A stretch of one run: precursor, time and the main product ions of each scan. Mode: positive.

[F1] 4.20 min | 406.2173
```
	205.1331 (83)
	223.0928 (151)
	224.1250 (140)
	246.1837 (181)
	406.2188 (999)
```

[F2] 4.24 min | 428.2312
```
	133.0847 (28)
	196.0877 (36)
	425.2168 (22)
	425.7262 (51)
	428.2304 (999)
```

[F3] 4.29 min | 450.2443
```
	133.0856 (10)
	189.0396 (12)
	233.0672 (12)
	262.1266 (10)
	447.2329 (24)
	447.7335 (29)
	448.2364 (12)
	450.2432 (999)
```

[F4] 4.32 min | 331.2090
```
	147.0586 (10)
	212.1030 (14)
	219.0670 (11)
	226.0748 (11)
	227.1161 (32)
	240.0843 (16)
	241.0968 (15)
	255.1130 (222)
	256.1189 (31)
	283.1054 (13)
	301.1203 (11)
	329.1913 (66)
	331.2090 (999)
```

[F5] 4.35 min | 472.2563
```
	89.0607 (34)
	133.0864 (13)
	166.0908 (21)
	177.1114 (24)
	290.2073 (13)
	469.2490 (44)
	469.7507 (27)
	472.2570 (999)
```

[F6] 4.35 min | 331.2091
```
	283.1047 (56)
	285.1229 (48)
	329.1913 (212)
	331.2075 (999)
```

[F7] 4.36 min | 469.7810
```
	290.2105 (852)
	468.2568 (999)
```

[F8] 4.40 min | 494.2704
```
	133.0833 (38)
	177.1135 (27)
	178.1252 (19)
	315.1542 (18)
	332.2211 (94)
	464.2530 (21)
	491.1577 (29)
	491.2724 (37)
	492.2975 (94)
	494.2703 (999)
```

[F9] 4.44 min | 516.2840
```
	89.0603 (14)
	133.0852 (20)
	144.0801 (11)
	177.1142 (11)
	333.0630 (23)
	513.2728 (19)
	513.7729 (16)
	516.2819 (999)
```

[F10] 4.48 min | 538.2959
```
	218.1073 (15)
	363.2515 (34)
	535.2957 (29)
	536.2956 (31)
	538.2961 (999)
```

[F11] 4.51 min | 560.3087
```
	89.0601 (12)
	133.0863 (17)
	177.1091 (12)
	241.1696 (9)
	387.2187 (29)
	557.2957 (19)
	557.8069 (14)
	558.2974 (12)
	560.3084 (999)
```

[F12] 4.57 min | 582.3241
```
	522.2673 (65)
	558.0112 (47)
	582.3218 (999)
```

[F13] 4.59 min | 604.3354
```
	133.0865 (41)
	262.9191 (31)
	601.8365 (25)
	604.3367 (999)
```

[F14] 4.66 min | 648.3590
```
	645.0042 (40)
	648.3595 (999)
```

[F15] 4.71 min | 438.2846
```
	140.0659 (46)
	274.2179 (440)
	275.2202 (109)
	292.2247 (110)
	418.2618 (122)
	419.2676 (64)
	436.2823 (42)
	438.2852 (999)
```

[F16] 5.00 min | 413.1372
```
	105.0680 (39)
	121.0987 (31)
	142.9379 (999)
	144.9332 (82)
	147.1139 (32)
	157.1025 (44)
	159.1169 (44)
	160.9471 (33)
	161.1330 (32)
	197.1378 (61)
	213.1634 (60)
	253.1952 (151)
	271.2040 (49)
```

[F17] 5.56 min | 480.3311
```
	299.1218 (51)
	316.2635 (852)
	317.2713 (111)
	334.2770 (122)
	478.3131 (77)
	480.3330 (999)
```

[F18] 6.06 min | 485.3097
```
	483.2876 (106)
	485.3088 (999)
```

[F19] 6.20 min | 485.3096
```
	136.9172 (22)
	157.0175 (24)
	419.1721 (23)
	483.2914 (124)
	485.3091 (999)
```

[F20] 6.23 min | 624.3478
```
	255.2114 (49)
	477.9896 (48)
	540.0063 (129)
	558.0168 (42)
	622.0288 (999)
```

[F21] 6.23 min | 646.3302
```
	199.0197 (55)
	451.2858 (148)
	469.2932 (999)
	470.2954 (321)
	471.3023 (39)
	511.2979 (53)
	644.0035 (71)
	646.3286 (93)
```

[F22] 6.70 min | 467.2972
```
	191.1054 (50)
	262.9216 (66)
	464.2694 (58)
	465.2828 (290)
	467.2995 (999)
```

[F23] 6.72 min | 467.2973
```
	262.9221 (28)
	464.2652 (25)
	465.2831 (158)
	467.2981 (999)
```

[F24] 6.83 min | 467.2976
```
	357.1389 (18)
	465.2815 (148)
	467.2979 (999)
```

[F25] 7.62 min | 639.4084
```
	345.2389 (45)
	346.2389 (44)
	375.2433 (44)
	395.2178 (42)
	639.4084 (999)
```

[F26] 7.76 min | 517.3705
```
	343.2250 (240)
	344.2181 (34)
	446.2361 (36)
	517.3712 (999)
```

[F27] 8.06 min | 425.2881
```
	109.0998 (32)
	221.0310 (26)
	281.1341 (77)
	310.1254 (37)
	311.2993 (48)
	331.2196 (28)
	339.2185 (53)
	357.2356 (28)
	365.1928 (238)
	366.2018 (76)
	369.1512 (36)
	425.2865 (999)
```

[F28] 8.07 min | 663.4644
```
	343.2215 (69)
	345.2384 (71)
	426.3033 (38)
	663.4665 (999)
```

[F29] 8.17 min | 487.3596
```
	263.0464 (330)
	264.0517 (64)
	319.1097 (618)
	320.1140 (137)
	321.1187 (32)
	375.1717 (999)
	376.1754 (220)
	377.1808 (34)
	431.2344 (91)
	432.2362 (68)
	487.3548 (203)
```

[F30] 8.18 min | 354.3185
```
	61.0125 (617)
	81.0722 (470)
	83.0851 (488)
	230.1382 (999)
```

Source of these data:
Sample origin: Homo sapiens
Instrument: maXis
Preparation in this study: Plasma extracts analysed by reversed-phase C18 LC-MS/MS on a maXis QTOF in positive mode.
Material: blood plasma
Method: C18 reversed phase, positive mode, maXis QTOF
Project: ONR - Human-Plasma - QTOF
MassIVE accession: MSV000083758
